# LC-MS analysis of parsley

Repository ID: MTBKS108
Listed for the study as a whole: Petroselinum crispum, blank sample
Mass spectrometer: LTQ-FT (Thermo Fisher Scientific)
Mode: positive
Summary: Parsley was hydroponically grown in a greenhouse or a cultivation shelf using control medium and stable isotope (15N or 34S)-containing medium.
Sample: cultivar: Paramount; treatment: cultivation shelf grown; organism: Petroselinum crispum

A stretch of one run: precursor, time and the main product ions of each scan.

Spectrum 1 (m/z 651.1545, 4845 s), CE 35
STRONG, over 10%: 271.0636	519.1776
WEAK, up to 10%: 565.1192	632.5717	433.1993	633.6003	403.2654	475.2050	287.1591	607.2048	501.2802

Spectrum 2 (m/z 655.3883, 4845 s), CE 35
STRONG, over 10%: 637.6356	638.5474	639.2382	595.9696	335.2527	582.2986	577.1770	350.8962	493.8407	522.4675	646.5091	532.7631	553.5627	612.2090	625.7132	515.4434
WEAK, up to 10%: 389.2055	391.1597

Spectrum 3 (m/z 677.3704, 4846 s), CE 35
STRONG, over 10%: 515.4150
WEAK, up to 10%: 516.5457	347.1105	659.5499	658.7751

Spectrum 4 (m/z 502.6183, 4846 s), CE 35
STRONG, over 10%: 484.3351	459.3866	485.2199	387.9839	442.5204	475.0286	457.6880	333.2576	467.1731	355.0974	434.7615	411.3920	430.7697	467.7989	460.9231	361.3871	426.7012	178.1817

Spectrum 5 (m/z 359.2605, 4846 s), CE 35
STRONG, over 10%: 341.2906	251.1920	323.2416
WEAK, up to 10%: 313.3063	265.1945	350.4018	247.2689	191.0708	202.1711	273.2810	344.3999	331.3876	303.1593	269.0765	275.1611	243.2340	259.2839	312.3254

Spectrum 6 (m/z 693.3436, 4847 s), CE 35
STRONG, over 10%: 491.4586	675.5397	656.2532	674.6453	684.0171	437.1712	443.2064	321.1173	633.6685	657.5212	595.6584	647.3842	534.8189	448.5058	293.3314	526.4658	455.1957	565.9554

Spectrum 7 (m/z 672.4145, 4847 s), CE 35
STRONG, over 10%: 655.3677	293.0453	613.2305	641.5288	587.3511	629.3298	509.8693	456.7723	511.5135	331.8160	656.7949	581.3551	271.0035	475.3768	654.4459	567.9946	637.7853	497.2972

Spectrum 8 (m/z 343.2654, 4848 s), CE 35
STRONG, over 10%: 325.2973	324.3950
WEAK, up to 10%: 247.1290	315.3833	283.2964	135.0698	109.0538	161.2119	301.2775	123.0867	158.9526

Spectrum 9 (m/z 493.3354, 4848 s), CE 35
STRONG, over 10%: 475.2722	435.5049	433.4012	267.2383	484.5264	405.1403	375.3579	390.0612	291.0703	311.2548	351.1811	409.1870	239.2968	457.4196	335.3759
WEAK, up to 10%: 279.1530	465.2926	423.0064

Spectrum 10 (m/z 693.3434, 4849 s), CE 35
STRONG, over 10%: 491.4678	674.4219	675.4301	381.2029	455.2246	321.1362	529.3535	633.4933	430.6670	635.5931	649.5721	657.4645	618.4334	510.1721	684.9484	637.5577	517.4691	327.2719

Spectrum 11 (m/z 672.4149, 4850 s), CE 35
STRONG, over 10%: 655.6381	629.4146	654.8896	585.4174	637.6675	293.0955	511.4911	613.0856	587.1684	650.3320	627.1069	344.9362	575.3688	599.3322	260.2420	623.5563	642.3826	541.2757

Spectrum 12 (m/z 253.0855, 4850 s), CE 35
STRONG, over 10%: 150.9893	235.0930	238.1297	225.1311	129.0230	197.1713	152.0764	211.0679
WEAK, up to 10%: 169.1502	211.9987	208.9426	176.1673	177.0989	182.9795	217.1330	195.0463	167.2163	111.0583

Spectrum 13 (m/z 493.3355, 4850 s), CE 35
STRONG, over 10%: 475.5363	433.4239	474.8830	406.8718	485.0567	435.3857	459.1144	291.0458	419.3080	450.3526	484.2705	369.3824	457.3218	405.3276	407.6790
WEAK, up to 10%: 441.0523	282.9329	352.2870

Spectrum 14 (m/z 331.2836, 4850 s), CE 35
STRONG, over 10%: 313.2995
WEAK, up to 10%: 253.0620	295.3072	303.2768	289.2936	285.1786	310.1503	254.8864	177.0165	207.1774	273.2313

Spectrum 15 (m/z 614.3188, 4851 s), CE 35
STRONG, over 10%: 596.3467	595.2876	568.1636	396.4597	533.3654	532.3419	491.5884	555.4147	448.3766	553.3946	323.3487	519.4110	597.5582	213.2349	379.2562	467.4293	550.9203	559.4073

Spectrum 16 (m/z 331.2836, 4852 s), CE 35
STRONG, over 10%: 313.2349
WEAK, up to 10%: 271.1888	257.2070	295.2079	255.0155	285.0438	207.1592	188.9378

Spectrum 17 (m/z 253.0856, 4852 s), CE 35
STRONG, over 10%: 151.0476	235.2233	238.1801	225.1895	195.2027	197.0828	212.0051
WEAK, up to 10%: 176.8764	128.9808	224.1970	239.1873	193.0313	179.0613	217.0509	152.0491	209.0749	123.1479	167.2104

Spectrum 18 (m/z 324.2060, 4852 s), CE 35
STRONG, over 10%: 268.1283
WEAK, up to 10%: 212.0517	306.2562

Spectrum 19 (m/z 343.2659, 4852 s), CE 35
STRONG, over 10%: 325.3135
WEAK, up to 10%: 307.3692	314.3377	247.1837	109.0332	123.0456	283.2496	315.2917	135.0424	311.1239	144.9656	131.0494

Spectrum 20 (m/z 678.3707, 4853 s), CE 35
STRONG, over 10%: 515.4520	516.4059
WEAK, up to 10%: 347.1943	517.4031

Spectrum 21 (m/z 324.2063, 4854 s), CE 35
STRONG, over 10%: 268.1619
WEAK, up to 10%: 212.1049	306.2303

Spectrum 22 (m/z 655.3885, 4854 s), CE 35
STRONG, over 10%: 639.4648	335.2601	638.6015	621.3282	613.5065	432.8393	377.9403	543.5613	469.5433	610.8223	612.3173	607.4116
WEAK, up to 10%: 313.2206	568.1030	590.4310	515.4568	523.3361	484.3563

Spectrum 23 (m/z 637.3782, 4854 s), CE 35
STRONG, over 10%: 313.3701	457.2917	619.4984
WEAK, up to 10%: 475.1479	618.8402	577.5129	288.0660	438.9281	182.9928	397.2686	331.1754	437.1218	502.5963	465.2397	341.3219	571.2083	578.5906	601.4351

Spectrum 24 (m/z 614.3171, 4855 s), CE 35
STRONG, over 10%: 595.3625	596.4756	396.3698	455.5302	232.8757	395.4488	565.2291	577.5466	278.2114	415.0644	553.5621	400.3434	568.5965	325.1757	554.9910	471.3931	576.1431	597.4588

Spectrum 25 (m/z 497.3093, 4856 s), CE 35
STRONG, over 10%: 335.3121	479.4083	443.3214	461.3368	369.3838	261.2019	327.2179	315.2563	351.2765	317.3315
WEAK, up to 10%: 353.3040	241.2052	183.1694	161.1170	405.4074	387.3401	437.3880	478.3008

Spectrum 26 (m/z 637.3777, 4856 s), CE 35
STRONG, over 10%: 457.3331	313.3586	619.4640	439.2647	475.2829	577.4276	618.4977
WEAK, up to 10%: 387.2994	591.2297	409.2128	397.3578	521.4274	287.9893	465.2712	601.5421	545.3824	305.3059	627.5922

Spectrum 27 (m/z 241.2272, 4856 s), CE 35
STRONG, over 10%: 223.0866	199.1550	185.1577	213.1777	226.1254	181.0378	195.0824	199.9801
WEAK, up to 10%: 169.0247	167.1385	157.1124	80.9972	224.1108	196.2308	171.0945	183.1774	147.1153	188.9184

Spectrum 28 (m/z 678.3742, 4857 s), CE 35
STRONG, over 10%: 515.4451	516.4158
WEAK, up to 10%: 517.4622	347.2043	660.4494

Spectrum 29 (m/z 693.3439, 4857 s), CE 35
STRONG, over 10%: 675.5494	491.4429	663.4393	676.6193	633.2845	455.2927	456.3331	595.7147	649.4372	437.2737	531.2281	657.4859	321.3017	575.2938	667.4179	580.3000	382.1865	367.3863

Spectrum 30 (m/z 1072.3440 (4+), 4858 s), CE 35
STRONG, over 10%: 1053.5959	908.6940	1235.1282	1054.6865	1249.0267	778.9649	1407.6205	1292.4473	409.2870	1259.7665	1709.9821	1236.0601	835.3464	1506.9291	1211.6855	1863.5222	910.4424	851.8383

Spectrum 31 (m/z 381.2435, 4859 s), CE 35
STRONG, over 10%: 363.2221
WEAK, up to 10%: 335.2575	371.2033	372.1935	281.1449	321.2798	296.8286	188.1432	279.2737	323.2524	233.1501	195.1610	345.3598	265.0395	235.1769	352.8109	349.3303	339.8938

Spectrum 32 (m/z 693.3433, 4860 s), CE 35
STRONG, over 10%: 663.4603	491.4084	676.5524	675.6890	531.6369	596.7370	589.6688	677.5041	505.4919	455.1535	519.4629	595.6041	455.9604	572.3787	613.6740	678.5056	444.3249	621.7204

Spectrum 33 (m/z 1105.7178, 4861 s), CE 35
STRONG, over 10%: 339.3601	839.2231	1087.6366	591.0605	991.9271	1061.7157	947.8405	1072.0457	347.2678	487.8920	945.4833	567.4017	930.6683	1087.0256

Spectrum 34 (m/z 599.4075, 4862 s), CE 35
STRONG, over 10%: 507.4912	581.5811	221.1474	580.6526
WEAK, up to 10%: 441.2767	553.3804	563.4591	247.0728	299.2925	391.2665	209.2073	281.2248	265.0751	359.3737	251.2589	427.5056	525.4002	364.3096

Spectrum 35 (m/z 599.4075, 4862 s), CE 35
STRONG, over 10%: 507.4319	581.4579	582.5767	221.2305	508.4957	209.1741	493.2761	563.6102	233.0724	391.1904
WEAK, up to 10%: 564.3000	281.3449	387.3077	419.3347	441.4665	590.9239	207.1100	364.1241

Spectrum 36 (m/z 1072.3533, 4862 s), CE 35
STRONG, over 10%: 1054.0677	1030.9250	908.3036	909.1315	910.2888	843.7512	491.1689	778.8209	973.3232	409.3657	850.8156	1054.7679	1034.8669	853.6244	869.6689	923.4027	1025.6744	747.5768

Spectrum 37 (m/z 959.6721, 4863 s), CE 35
STRONG, over 10%: 941.1642	871.1613	825.7595	663.4191	746.5920	942.0395	673.6614	816.9962	797.8066	705.3312	910.9509	620.0976	936.5701	899.7498	847.8143	788.7884	700.9950	835.9201

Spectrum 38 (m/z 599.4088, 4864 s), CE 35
STRONG, over 10%: 507.3946	581.6307	580.7709	221.0311	489.4570	391.2921	441.2749	415.1632
WEAK, up to 10%: 287.3214	373.3864	465.5689	401.4448	233.2448	299.1097	347.1097	525.4078	539.3667	365.2957

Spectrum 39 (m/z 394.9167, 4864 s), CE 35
STRONG, over 10%: 377.3143	376.2455	146.9595	335.2505
WEAK, up to 10%: 349.3832	352.1772	337.0997	197.1938	295.2329	245.1080	291.2419	156.0986	215.0913	329.1670	322.3286	367.2818	359.3914	226.7608

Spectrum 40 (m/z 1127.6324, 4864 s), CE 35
STRONG, over 10%: 1109.0490	609.7938	977.2892	702.9158	674.3907	745.6830	1039.9735	1113.3257	581.4283	886.7941	760.4357	1057.8705	986.9316	1027.7371	1109.7927

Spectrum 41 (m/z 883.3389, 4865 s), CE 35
STRONG, over 10%: 271.0768	519.1552	797.3562	864.3941	865.4030
WEAK, up to 10%: 433.3387	379.2488	525.2842	475.2142	847.1824	635.3816	486.0369	617.5995	365.3903	823.9708	313.1301	685.5740	838.6232

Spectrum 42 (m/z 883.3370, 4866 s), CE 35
STRONG, over 10%: 271.0620	519.2318	865.5703
WEAK, up to 10%: 635.4810	864.6169	797.1331	577.5417	808.5610	433.1042	838.6080	819.9449	461.3823	501.1729	311.3034	716.3637	611.3474	455.4220	708.6658

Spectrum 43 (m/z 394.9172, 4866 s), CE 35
STRONG, over 10%: 377.3103	376.2228	337.3537	147.0219
WEAK, up to 10%: 353.3903	359.3718	352.2463	365.4154	348.2803	291.1303	371.2122	302.3329	307.1578	155.1529	341.2439	335.0961	239.2115	293.2951

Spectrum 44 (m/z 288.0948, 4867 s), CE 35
STRONG, over 10%: 203.0336	204.0182	202.0876
WEAK, up to 10%: 201.0193	215.1248	270.2998	269.1571

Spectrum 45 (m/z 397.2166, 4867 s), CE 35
STRONG, over 10%: 379.2420	378.4072
WEAK, up to 10%: 353.2387	303.2755	351.2153	271.1176	323.3672	327.3624	313.3228	309.1764	285.2168	317.1155	277.0641	225.2320	343.1731	337.3435	311.3809	380.0650

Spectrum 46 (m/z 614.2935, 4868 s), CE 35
STRONG, over 10%: 595.4840	596.3779	553.3309	597.4811	568.6057	554.4702	582.3221	581.3672	422.9294	487.2242	409.4509	567.7986	347.3156	577.4341	583.4501	450.3714	291.2933	569.4446

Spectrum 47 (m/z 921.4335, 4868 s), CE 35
STRONG, over 10%: 902.6325	903.5473	877.4016	790.0843	774.6112	757.6418	692.4519	375.0602	884.8181	786.5239	563.3344	695.6826	858.7009	821.5445	574.3406	799.5864	889.8276	870.6531

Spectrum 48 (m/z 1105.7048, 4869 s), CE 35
STRONG, over 10%: 1087.9346	1085.5787	1030.4954	830.4718	739.2825	1028.4249	968.6538	1069.7535	836.8518	1047.5706	921.6156	1061.6887	941.5736	780.5448

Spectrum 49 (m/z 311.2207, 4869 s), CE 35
STRONG, over 10%: 293.2667
WEAK, up to 10%: 283.1862	255.1747	265.1952	275.3004	269.0983	221.1297	151.0443	143.1106	253.1879	237.1718	209.2176	129.0139	269.9787	257.2392	229.0479	225.1989	99.9385

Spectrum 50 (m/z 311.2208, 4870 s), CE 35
STRONG, over 10%: 293.2077
WEAK, up to 10%: 283.0143	275.2961	265.0736	129.1064	270.1769	255.2245	251.1548	253.2058	110.9730	193.2256	302.2588	235.0304	294.2289	143.0984	229.1916	95.0124	131.0519

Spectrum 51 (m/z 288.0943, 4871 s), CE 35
STRONG, over 10%: 203.0276	204.0008
WEAK, up to 10%: 202.0719	278.7053	200.9677	214.9725	269.2297	270.1547

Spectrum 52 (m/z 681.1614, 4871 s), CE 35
STRONG, over 10%: 301.1564	549.2197	662.3139	286.1184	595.1776	663.1663
WEAK, up to 10%: 258.2044	602.7713	463.2007	367.1702	635.4493	637.8337	623.7922	621.1752	515.3359	519.5850	343.0208	437.3412

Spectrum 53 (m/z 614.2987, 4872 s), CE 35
STRONG, over 10%: 596.2411	595.2739	604.8928	555.8334	581.5661	597.2341	553.5572	532.5198	429.0114	354.2449	329.2949	566.3711	449.2903	579.5319	580.9307	312.2662	565.6699	363.3356

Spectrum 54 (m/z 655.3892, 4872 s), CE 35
STRONG, over 10%: 636.6989	637.6077	595.2463	618.5892	489.3202	609.5778	373.2732	406.8234	627.2772	439.7166
WEAK, up to 10%: 488.1289	287.2665	277.2693	442.8460	623.6027	552.4858	525.3571	457.5053

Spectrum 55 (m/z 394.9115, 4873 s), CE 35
STRONG, over 10%: 377.3036	376.2436	147.0320
WEAK, up to 10%: 348.3790	349.4077	351.3395	337.2351	385.7676	279.8344	154.9237	301.1155	341.3251	359.2688	335.1081	281.1234	257.1707	313.3195	267.1376

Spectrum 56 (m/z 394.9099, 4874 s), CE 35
STRONG, over 10%: 377.3717	376.4361	348.3394	147.0657
WEAK, up to 10%: 359.1361	351.0204	352.8224	337.1027	154.9141	336.2577	282.8070	203.0334	379.2019	353.9024	335.2838	291.1282	365.2371	366.0321

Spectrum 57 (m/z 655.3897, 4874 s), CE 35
STRONG, over 10%: 636.7004	637.6649	595.4031	557.5529	471.2476	411.4061	540.4113	619.2919
WEAK, up to 10%: 353.1343	384.3554	606.3199	501.4179	493.4527	609.2130	552.6764	611.1370	628.5585	638.3720

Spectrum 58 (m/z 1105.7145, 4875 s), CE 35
STRONG, over 10%: 633.4776	1061.2949	1009.4946	972.8843	1047.6404	921.5732	1044.9156	1073.8704	970.9121	765.6136	1087.9497	747.2968	943.0363	691.7198	1002.0649	1063.4307	1030.2455	983.2362

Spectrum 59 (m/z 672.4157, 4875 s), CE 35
STRONG, over 10%: 654.6981	653.8928	629.1528	636.2037	626.7250	528.5428	538.4639	613.9075	285.2854	628.4233	663.6436	662.8304	556.7324	599.6496	454.5093	546.0544	614.6929	203.0531

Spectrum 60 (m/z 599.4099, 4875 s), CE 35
STRONG, over 10%: 507.4033	581.5353	508.3610	221.2132	453.4794	582.4236	563.5331	391.2194	564.4940	489.3425	359.4155	427.5077
WEAK, up to 10%: 209.1308	263.0970	373.2220	378.3299	203.1243	366.1821

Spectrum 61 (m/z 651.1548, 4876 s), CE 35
STRONG, over 10%: 271.0675	519.1490
WEAK, up to 10%: 433.1971	565.0858	633.3998	632.6030	475.1872	403.1449	501.3658

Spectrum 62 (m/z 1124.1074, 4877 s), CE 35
STRONG, over 10%: 1105.5979	1071.8315	973.3824	893.4413	927.5344	1019.0232	793.3371	1106.1997	919.2639	827.2343	815.6095	1050.5714	731.5047	974.7662	1087.7902	575.4181	1065.4943	836.5050

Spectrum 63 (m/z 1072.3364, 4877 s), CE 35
STRONG, over 10%: 908.9171	1054.1387	410.4467	1046.7434	873.3799	1027.5138	409.1841	567.3586	748.0496	566.0297	1009.8137	1035.6958
WEAK, up to 10%: 634.1876	748.9226	783.4037	996.3894	901.6125	987.2572

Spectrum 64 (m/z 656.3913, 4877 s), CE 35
STRONG, over 10%: 515.3477	638.1006	638.7822	335.2844
WEAK, up to 10%: 613.1795	429.3715	598.4938	603.2298	602.3782	493.6810	513.4018	558.5356	611.5493	633.6644	407.2835	480.2982	497.4067	451.5219

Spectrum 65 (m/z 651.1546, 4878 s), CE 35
STRONG, over 10%: 271.0985	519.1716
WEAK, up to 10%: 433.1395	565.2133	403.2136	632.4623	633.2801	475.0883	501.3382	367.2386	313.1411	619.4456

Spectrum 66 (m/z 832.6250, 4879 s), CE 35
STRONG, over 10%: 496.4400
WEAK, up to 10%: 419.3817	814.3021	478.5528	786.4333	659.4669

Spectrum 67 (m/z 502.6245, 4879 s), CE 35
STRONG, over 10%: 444.3523	443.2902	484.2033	162.9738
WEAK, up to 10%: 485.2777	180.8651	308.2646	475.3900	191.0692	466.4070	382.1557	438.3846	493.3473	457.6730	347.2463	486.1881	330.3848	494.0190

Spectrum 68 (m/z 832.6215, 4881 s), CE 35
STRONG, over 10%: 496.4338	419.4258
WEAK, up to 10%: 814.6007	437.3825	478.5374

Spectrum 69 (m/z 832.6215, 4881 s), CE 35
STRONG, over 10%: 496.4415	497.4197
WEAK, up to 10%: 419.3663	815.6124	420.4570	659.5939	478.5034

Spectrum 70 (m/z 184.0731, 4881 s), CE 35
STRONG, over 10%: 85.9615	124.8771	59.9734
WEAK, up to 10%: 166.0453	147.9137	70.9838	104.0983	142.9079

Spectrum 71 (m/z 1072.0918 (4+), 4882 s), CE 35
STRONG, over 10%: 1234.9297	908.6345	1660.4353	961.6818	1048.9171	1053.7079	1295.3923	1091.5516	958.6556	1292.4819	651.2909	1799.0621	1032.5168	982.5345	1449.1865	955.6560	1961.1903
WEAK, up to 10%: 773.3846

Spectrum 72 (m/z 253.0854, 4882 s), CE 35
STRONG, over 10%: 150.9908	235.0938	197.1534	194.1575	225.1283	238.0546	207.1692	152.0371	211.1041	209.0878	217.1378	179.1183
WEAK, up to 10%: 169.0096	212.0945	167.0533	183.1662	195.1654	234.1240

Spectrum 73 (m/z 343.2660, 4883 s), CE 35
STRONG, over 10%: 325.2823	324.2412
WEAK, up to 10%: 307.2494	247.3119	109.1121	135.1054	301.1851	283.3207	204.9623	151.1165	249.3103	296.7052	245.2266	287.1108	155.0423	149.1719

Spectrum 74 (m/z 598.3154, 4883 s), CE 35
STRONG, over 10%: 262.0571
WEAK, up to 10%: 580.3622	184.8733	244.0220	579.3248	202.8607	561.6135	581.4653	460.3860	463.4050
